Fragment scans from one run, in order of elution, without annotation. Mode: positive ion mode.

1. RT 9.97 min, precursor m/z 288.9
190.4 6
202.9 34
203.1 45
214.1 24
218.9 27
220.9 100
221.9 49
240.9 61
255.2 33
263.9 45
266.7 23
277.4 49
284.9 52
287.1 36
288.9 31
289.2 28
289.2 44

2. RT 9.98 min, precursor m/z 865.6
242.0 20
409.3 18
444.7 17
503.8 17
515.2 18
581.2 15
583.9 12
588.8 10
618.7 14
719.7 20
750.6 19
769.7 14
776.7 25
778.7 14
782.2 17
782.6 10
784.7 13
797.8 10
802.0 21
807.8 16
824.1 14
826.8 12
838.6 15
842.7 11
862.7 12
863.6 14
865.6 100
865.9 13

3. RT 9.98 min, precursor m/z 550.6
160.9 35
192.9 14
200.1 41
231.9 32
276.9 46
286.9 32
305.1 38
325.4 23
330.6 34
357.8 35
380.2 47
381.2 41
395.8 43
442.8 54
449.3 23
454.8 35
457.2 47
489.2 24
491.8 37
508.8 36
511.4 36
520.8 41
543.9 59
547.4 35
548.4 59
548.5 36
548.7 41
550.6 100

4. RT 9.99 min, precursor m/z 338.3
157.1 12
158.2 7
204.9 8
223.1 9
224.9 15
234.9 8
256.3 12
258.1 6
266.2 12
267.2 13
270.9 9
271.9 6
279.1 5
281.1 9
290.9 10
292.9 12
300.9 9
307.1 10
317.9 4
320.2 8
322.3 9
323.2 3
335.2 7
336.4 3
338.2 10
338.3 100
338.3 10
338.6 2

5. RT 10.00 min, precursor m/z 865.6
302.4 12
423.8 13
427.5 13
432.8 16
439.1 15
504.8 15
520.8 16
568.7 16
585.4 12
604.8 13
628.7 13
660.7 12
680.8 14
686.1 12
803.3 14
804.7 16
813.4 14
816.7 11
816.7 13
817.4 12
818.6 11
824.8 14
826.0 12
832.2 14
833.6 12
841.4 14
865.6 100
865.7 12

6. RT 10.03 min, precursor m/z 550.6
200.9 16
211.7 18
234.9 22
240.9 16
304.9 15
324.2 20
327.9 18
330.9 21
348.1 22
367.9 24
373.2 23
394.2 30
418.8 20
418.9 25
444.8 16
445.8 18
458.8 20
481.9 15
491.9 22
498.4 21
500.4 16
517.8 21
525.3 18
530.8 18
547.3 22
547.4 18
548.6 17
550.6 100

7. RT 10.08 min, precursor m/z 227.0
113.0 47
149.3 34
159.0 100
159.1 39
184.0 35
190.5 39
191.9 39
197.1 23
210.1 36
221.7 24
225.1 82
227.1 35
227.2 34

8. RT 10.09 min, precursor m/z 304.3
106.9 28
108.0 24
134.8 17
202.9 21
212.2 21
221.0 21
224.0 24
258.2 26
260.7 8
269.9 27
301.2 17
302.4 8
304.1 15
304.3 100
304.3 21

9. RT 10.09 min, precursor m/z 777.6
144.6 10
204.2 19
367.2 11
450.9 13
482.8 12
497.2 10
510.3 14
533.8 12
543.8 11
548.8 18
576.2 14
578.9 12
588.8 11
605.5 11
623.7 12
679.2 23
686.8 19
686.8 11
690.7 14
693.8 13
694.0 16
696.8 14
704.7 17
733.8 13
734.3 15
775.6 11
777.6 100
777.7 12

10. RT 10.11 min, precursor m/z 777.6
238.9 7
281.1 6
339.3 6
345.1 7
358.8 6
390.7 6
430.9 6
533.3 6
548.8 6
578.8 7
587.4 8
609.9 7
620.8 7
632.7 7
642.4 7
668.4 7
676.7 6
682.4 6
685.8 6
686.8 9
696.8 8
713.8 6
717.7 6
731.0 6
731.8 8
739.2 6
777.6 100
777.6 16

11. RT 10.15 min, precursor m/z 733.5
174.9 15
227.0 9
385.2 10
394.3 8
413.8 8
506.8 10
548.9 8
594.8 11
595.8 11
598.8 13
610.7 11
612.3 9
617.8 8
618.0 11
621.8 8
632.7 9
634.7 10
645.7 10
690.3 11
702.2 10
705.1 12
727.2 11
731.4 16
731.5 12
731.9 10
733.4 9
733.5 10
733.5 100

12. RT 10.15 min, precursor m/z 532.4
112.2 17
116.0 51
227.0 42
329.2 37
377.8 36
381.2 33
397.0 25
416.9 23
422.8 36
455.9 37
465.2 38
473.1 43
477.8 39
483.2 16
490.8 31
493.2 19
513.8 30
516.1 25
521.8 18
529.1 14
529.4 48
529.4 44
530.4 37
532.4 100
532.6 35

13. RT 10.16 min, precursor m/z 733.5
227.0 8
270.8 11
311.3 10
362.9 9
382.8 8
393.3 8
408.8 8
416.1 10
481.3 12
490.8 11
521.3 9
528.8 10
541.3 8
560.3 9
580.8 9
587.7 8
593.5 8
608.3 8
635.2 8
637.8 12
646.2 9
655.2 8
679.1 10
699.0 8
731.5 9
733.4 8
733.5 100
733.7 10

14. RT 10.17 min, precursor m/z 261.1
104.5 39
124.0 43
146.1 51
192.1 47
209.6 23
213.4 16
217.1 53
238.2 37
243.1 27
252.2 42
261.1 100

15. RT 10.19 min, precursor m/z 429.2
133.3 6
141.0 21
151.1 49
159.0 56
190.0 37
195.1 40
201.1 6
227.0 78
228.0 38
247.1 35
266.7 22
273.8 49
280.9 34
289.9 46
297.0 11
297.9 49
311.3 34
324.9 28
332.3 39
335.6 14
351.6 5
354.2 29
368.9 21
427.3 100
429.2 34
429.3 73

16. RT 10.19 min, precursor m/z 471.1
133.0 44
136.0 46
172.1 37
203.0 29
287.7 32
325.9 47
338.8 29
341.8 9
360.3 23
413.3 31
414.3 39
423.2 35
423.7 61
424.8 46
427.3 47
451.1 33
469.3 70
469.5 48
471.1 26
471.2 38
471.3 100
471.4 13
471.5 33

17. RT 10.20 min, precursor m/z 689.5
107.1 8
292.4 7
312.9 9
322.9 10
339.1 7
350.3 8
391.2 10
416.9 7
425.3 8
428.8 7
432.6 6
486.2 6
502.8 9
524.6 7
548.8 9
573.8 6
577.8 8
578.4 6
594.7 7
598.7 7
609.9 6
615.2 7
615.4 8
617.8 6
619.5 9
645.8 6
670.5 6
689.5 100

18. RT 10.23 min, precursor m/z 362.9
111.9 28
123.1 39
136.1 41
158.8 27
159.0 100
227.0 99
228.0 29
234.0 39
300.9 33
301.1 34
310.2 29
314.9 32
316.9 31
320.1 35
321.2 33
321.9 38
330.9 37
331.4 47
334.8 29
336.0 34
341.3 38
360.3 37
360.4 28
360.8 31
361.1 38
361.3 36
361.4 46
363.2 64

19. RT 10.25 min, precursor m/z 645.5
189.2 9
220.9 10
227.0 8
247.4 8
262.3 8
308.9 7
324.9 9
331.9 8
340.0 7
398.9 8
404.8 9
440.9 8
446.9 8
461.8 11
511.4 8
521.3 9
533.7 11
553.8 10
566.3 11
579.8 10
595.8 8
627.7 8
633.8 8
642.4 10
642.7 11
645.5 100
645.6 7
645.6 11

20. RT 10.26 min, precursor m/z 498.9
103.6 29
122.1 28
126.1 43
159.0 24
194.4 41
226.9 100
234.0 24
240.9 43
316.9 29
324.9 30
347.9 25
362.9 58
363.9 29
370.9 28
373.2 39
390.9 31
401.1 23
403.8 45
406.8 26
423.8 32
434.8 25
436.9 24
449.2 28
455.8 28
457.1 33
483.9 35
496.3 56
497.3 30

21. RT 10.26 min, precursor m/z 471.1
151.0 57
200.1 59
206.8 43
216.9 59
226.9 54
242.9 65
266.0 52
286.0 76
316.8 59
323.8 65
334.1 52
352.8 48
356.1 40
385.2 67
391.2 63
404.2 48
422.8 71
423.1 81
423.2 57
423.8 70
428.2 59
450.9 65
469.3 100
469.4 54
470.8 54
471.1 43
471.3 51
471.4 73

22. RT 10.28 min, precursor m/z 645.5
137.1 13
196.1 13
226.9 8
240.9 10
253.1 7
262.9 10
288.9 10
330.9 10
341.2 9
360.2 9
371.2 9
376.9 8
416.3 8
450.8 10
476.3 9
502.8 7
506.9 8
512.9 7
515.0 7
516.8 8
533.7 7
541.8 9
576.4 10
577.8 9
591.8 10
602.8 8
643.4 9
645.5 100

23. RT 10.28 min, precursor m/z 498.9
220.7 28
227.0 100
238.9 39
243.7 27
285.9 30
288.9 29
322.9 27
324.9 23
362.9 36
368.9 27
371.2 32
373.4 33
382.2 26
386.8 36
388.9 36
391.9 27
430.9 29
437.9 27
438.8 33
439.3 27
450.9 27
456.1 26
470.8 25
473.2 24
480.4 30
496.3 38
496.9 23
497.4 30

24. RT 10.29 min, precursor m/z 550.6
167.1 35
229.8 31
240.9 25
279.9 26
289.1 29
298.9 34
350.8 28
368.9 25
392.9 31
401.8 21
435.9 27
439.4 49
452.1 25
479.3 33
507.9 25
522.4 25
528.8 22
529.1 25
534.8 37
537.3 26
547.5 31
547.9 49
548.4 29
548.6 30
550.3 38
550.4 58
550.6 100
550.7 28

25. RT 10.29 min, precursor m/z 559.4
122.4 52
163.1 85
216.9 68
218.8 81
220.9 63
241.9 69
248.0 81
290.9 76
309.9 63
327.8 60
330.9 56
376.9 87
400.8 69
405.8 73
410.9 84
420.8 74
436.2 89
444.9 63
449.8 82
466.9 63
476.5 56
489.3 61
494.4 77
517.8 63
557.4 97
559.1 63
559.4 100
559.8 53

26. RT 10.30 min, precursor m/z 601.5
135.0 15
233.9 17
247.1 21
262.9 13
328.9 16
329.9 16
330.3 22
349.8 12
371.2 13
401.8 14
422.8 17
463.0 19
465.0 13
490.8 14
520.8 12
535.2 13
555.8 13
565.0 13
577.8 15
595.7 13
598.4 17
598.6 20
598.9 14
599.3 14
599.4 18
599.4 19
601.5 100
601.6 15

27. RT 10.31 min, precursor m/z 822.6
203.6 75
484.8 49
498.8 58
506.2 46
526.5 100
556.7 49
578.8 87
588.8 57
625.7 48
632.8 63
638.8 58
640.8 57
647.7 91
650.8 43
669.8 45
691.5 46
708.7 63
719.7 58
720.2 64
739.7 69
750.3 66
765.7 79
767.7 58
780.7 52
780.8 51
822.5 51
822.5 52
822.6 73

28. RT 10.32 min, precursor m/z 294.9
101.0 30
159.0 38
162.5 50
168.1 16
216.9 25
221.1 13
226.8 52
227.0 100
227.0 37
230.1 29
235.9 27
242.6 25
247.9 17
278.9 32
293.1 56
293.2 36
294.9 29
295.0 22
295.1 23
295.1 25

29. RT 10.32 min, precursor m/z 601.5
227.0 8
264.9 6
288.9 6
329.3 6
352.9 8
362.9 6
364.8 7
376.9 8
409.3 6
414.8 6
417.4 7
459.8 6
466.8 8
470.3 8
512.8 10
514.4 6
515.5 7
553.8 7
556.7 11
564.8 8
598.1 7
598.4 15
598.9 8
599.4 10
599.5 6
599.9 6
601.5 100
601.5 14

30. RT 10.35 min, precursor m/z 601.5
106.2 12
123.0 9
214.2 11
215.0 13
225.5 9
234.9 9
300.9 21
323.9 10
371.2 9
375.2 9
382.8 10
422.8 9
446.9 9
466.8 9
513.4 8
520.2 9
532.2 8
532.9 9
535.9 9
539.7 9
539.8 10
541.8 9
561.1 10
596.8 10
599.4 9
599.4 8
601.5 100
601.6 15

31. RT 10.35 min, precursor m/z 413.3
167.0 14
222.9 17
224.3 25
235.1 17
236.9 15
245.0 20
263.9 12
274.0 21
278.9 15
278.9 21
290.6 12
300.9 20
302.9 19
329.2 12
338.2 11
341.2 15
341.9 15
358.8 18
362.9 25
367.3 15
368.9 30
371.2 15
398.8 15
411.1 15
411.3 16
412.9 14
413.3 100
413.3 21

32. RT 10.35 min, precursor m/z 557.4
222.9 11
223.9 11
226.9 14
233.9 11
244.9 11
275.2 16
282.9 11
288.9 17
313.3 12
313.9 18
341.4 13
348.3 13
350.9 15
356.9 15
398.9 12
400.8 19
418.9 12
419.9 17
425.2 16
462.8 14
466.8 12
493.8 12
495.9 17
539.2 12
554.4 17
554.9 15
557.3 13
557.4 100

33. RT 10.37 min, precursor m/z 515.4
159.0 40
193.1 45
230.9 43
259.1 48
261.1 38
319.2 28
381.3 43
396.9 36
397.9 55
407.8 37
444.9 36
446.9 36
449.8 50
450.8 42
452.8 37
457.2 25
472.8 30
478.8 34
493.8 30
495.3 36
495.4 33
498.8 44
498.8 41
512.8 36
513.3 27
513.4 100
515.4 79
515.4 24

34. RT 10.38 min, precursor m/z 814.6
104.1 31
125.0 17
149.2 30
184.1 100
350.7 21
373.4 27
385.2 21
427.3 24
498.9 18
575.7 23
605.7 19
620.3 30
632.7 31
662.5 19
669.9 18
674.7 22
683.4 18
700.9 27
701.7 25
721.7 20
725.8 20
727.7 26
730.2 21
730.6 21
732.7 24
773.4 20
811.5 22
814.6 63

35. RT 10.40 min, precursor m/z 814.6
166.3 24
184.1 100
313.2 25
415.3 28
459.3 20
542.9 21
569.8 18
575.3 20
584.8 28
701.8 24
717.7 18
721.2 34
745.8 21
748.7 34
749.0 17
751.8 31
752.2 19
761.7 21
766.6 23
766.7 18
769.8 17
778.7 19
781.7 21
797.0 24
812.2 17
812.6 21
814.6 42
814.7 20

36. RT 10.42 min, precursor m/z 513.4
148.1 8
159.0 9
184.9 10
190.4 7
227.0 7
242.9 9
262.9 9
338.8 8
360.1 8
371.2 12
374.9 7
378.8 10
386.2 7
400.8 7
413.3 8
420.1 10
424.8 8
442.3 7
443.2 8
489.8 10
510.3 9
510.9 8
510.9 10
511.3 14
511.9 9
513.1 7
513.4 100
513.5 8

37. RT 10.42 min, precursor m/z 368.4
95.3 26
167.3 18
194.9 16
197.0 31
234.9 30
236.6 27
258.0 5
270.1 19
283.3 20
286.3 11
294.4 3
299.9 23
301.9 19
302.9 26
304.4 22
304.5 7
309.0 20
318.8 20
324.3 16
329.1 8
341.2 27
368.2 17
368.3 9
368.4 100

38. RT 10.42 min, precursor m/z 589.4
169.1 26
183.0 27
268.0 21
318.9 22
340.9 27
357.2 28
360.8 24
367.8 37
383.9 21
408.9 37
422.9 21
426.2 24
430.9 23
460.8 26
518.8 26
519.1 21
522.8 30
528.8 33
528.9 24
539.3 28
545.8 39
576.4 28
585.8 36
587.4 22
589.4 100
589.4 32
589.5 36
589.6 29

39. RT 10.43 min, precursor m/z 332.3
149.3 38
212.2 26
218.9 30
218.9 41
290.9 43
332.3 100
332.4 38

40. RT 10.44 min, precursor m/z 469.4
173.1 18
229.3 5
230.2 5
242.3 12
263.9 9
265.9 15
266.0 21
267.0 15
268.0 8
292.7 10
300.9 13
311.5 11
333.9 12
368.2 12
400.2 11
424.8 4
426.9 6
439.8 8
454.2 9
466.3 18
466.5 8
467.3 16
467.8 12
469.1 7
469.3 16
469.4 100
469.4 15
469.7 4

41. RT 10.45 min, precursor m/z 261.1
113.0 21
115.8 40
135.0 4
145.2 23
198.9 21
221.2 31
226.4 16
226.9 11
233.0 30
236.2 43
240.9 45
246.8 4
248.1 23
261.1 100

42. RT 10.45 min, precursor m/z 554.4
240.9 52
271.0 40
282.9 48
294.2 58
296.3 40
322.7 41
362.9 51
375.9 44
376.9 60
380.8 48
452.7 56
469.9 40
486.0 40
488.9 44
506.8 63
510.6 47
520.3 59
532.5 64
550.6 42
551.4 44
551.6 62
551.6 100
551.8 54
552.3 41
552.4 64
552.6 54
552.8 52
554.4 83

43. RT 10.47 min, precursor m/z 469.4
167.2 8
172.1 8
198.0 7
266.0 15
266.7 9
280.9 9
303.6 12
313.1 6
314.1 6
342.8 7
367.8 7
395.2 10
409.4 8
426.3 6
428.2 6
430.8 7
446.3 9
466.3 9
466.4 6
466.8 9
466.8 18
467.3 22
467.3 9
467.3 17
467.5 6
467.8 12
469.4 100
469.5 12

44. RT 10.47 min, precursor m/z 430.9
137.0 13
156.9 32
227.0 100
227.0 17
227.9 51
242.8 18
264.2 27
264.9 23
282.9 22
300.9 51
322.9 20
325.1 21
332.3 23
342.9 21
361.2 17
361.2 14
368.9 23
399.9 25
409.2 28
428.4 23
428.7 35
429.2 25
429.2 22
429.3 17
429.3 30
429.4 18
430.6 18
431.3 31

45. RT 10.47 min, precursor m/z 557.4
222.9 22
227.0 29
242.9 23
242.9 37
266.0 25
273.2 25
308.9 29
311.9 20
355.1 25
376.9 30
382.9 27
401.9 24
422.8 27
464.8 22
466.0 26
490.8 22
496.3 34
508.8 25
532.0 22
538.5 20
554.3 20
554.4 33
554.4 31
554.9 27
555.3 26
555.4 24
557.2 23
557.4 100

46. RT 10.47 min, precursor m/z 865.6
223.1 45
288.0 57
348.9 65
350.9 47
456.8 49
600.8 36
602.2 41
606.8 46
659.9 53
673.8 54
676.2 47
686.3 46
689.7 59
708.7 36
713.7 38
715.7 41
753.8 54
773.7 36
776.7 43
784.7 45
785.9 39
796.7 45
804.7 43
812.2 46
820.8 42
821.7 51
827.2 40
865.6 100

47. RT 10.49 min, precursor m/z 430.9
127.2 33
158.6 35
159.0 30
159.3 25
186.9 36
213.1 32
226.2 30
227.0 100
227.0 66
282.9 26
292.9 39
300.9 32
305.8 33
307.2 35
308.3 23
311.2 26
312.2 29
314.8 31
315.8 31
357.2 23
360.3 26
362.3 24
364.8 33
376.3 35
384.2 25
391.2 32
429.3 28
431.2 28

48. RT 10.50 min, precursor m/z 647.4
159.0 30
172.1 39
265.1 31
288.9 22
308.9 26
353.2 30
362.2 20
370.9 30
374.9 22
377.2 25
383.2 23
420.8 24
430.9 20
441.7 20
485.8 33
490.8 23
494.9 23
533.8 23
574.3 29
576.7 23
602.9 23
613.7 24
630.7 23
643.9 29
645.4 21
645.5 26
645.6 21
647.4 100

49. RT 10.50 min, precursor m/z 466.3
172.3 63
204.8 11
227.0 70
237.9 78
242.9 81
266.0 83
334.9 96
349.9 91
354.8 52
359.1 44
361.7 91
363.9 56
374.8 81
397.2 74
399.7 72
400.8 39
401.0 28
408.2 78
422.8 48
423.8 46
442.2 52
451.4 69
463.2 61
463.3 89
463.3 100
466.2 57
466.3 94
466.5 43

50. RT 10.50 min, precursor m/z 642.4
281.9 46
287.2 62
302.1 43
314.9 46
322.9 100
438.9 41
442.9 46
458.9 41
494.8 43
510.8 52
516.8 41
527.7 49
532.7 45
533.5 43
544.8 52
546.7 39
549.8 44
552.8 40
563.1 47
566.8 56
576.8 60
605.7 46
620.1 40
623.5 46
624.4 46
639.4 40
640.4 40
640.5 47

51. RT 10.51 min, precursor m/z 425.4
129.2 16
152.6 22
220.9 15
226.3 16
242.9 12
243.0 12
278.9 12
288.9 12
289.9 16
291.8 18
308.9 19
310.9 12
330.9 12
332.2 14
334.4 12
335.2 15
342.8 14
342.9 13
344.8 12
360.9 21
360.9 16
376.9 12
385.2 14
385.2 11
395.2 19
399.8 14
425.3 14
425.4 100

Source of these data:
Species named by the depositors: Montastraea annularis
Instrument: maXis
Study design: Microbial isolates associated with the coral Montastraea annularis were profiled by mass spectrometry for molecular networking. The runs include isolate extracts, a media blank and a solvent blank.
Sample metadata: method: maXis
Study: M annularis microbial community isolates
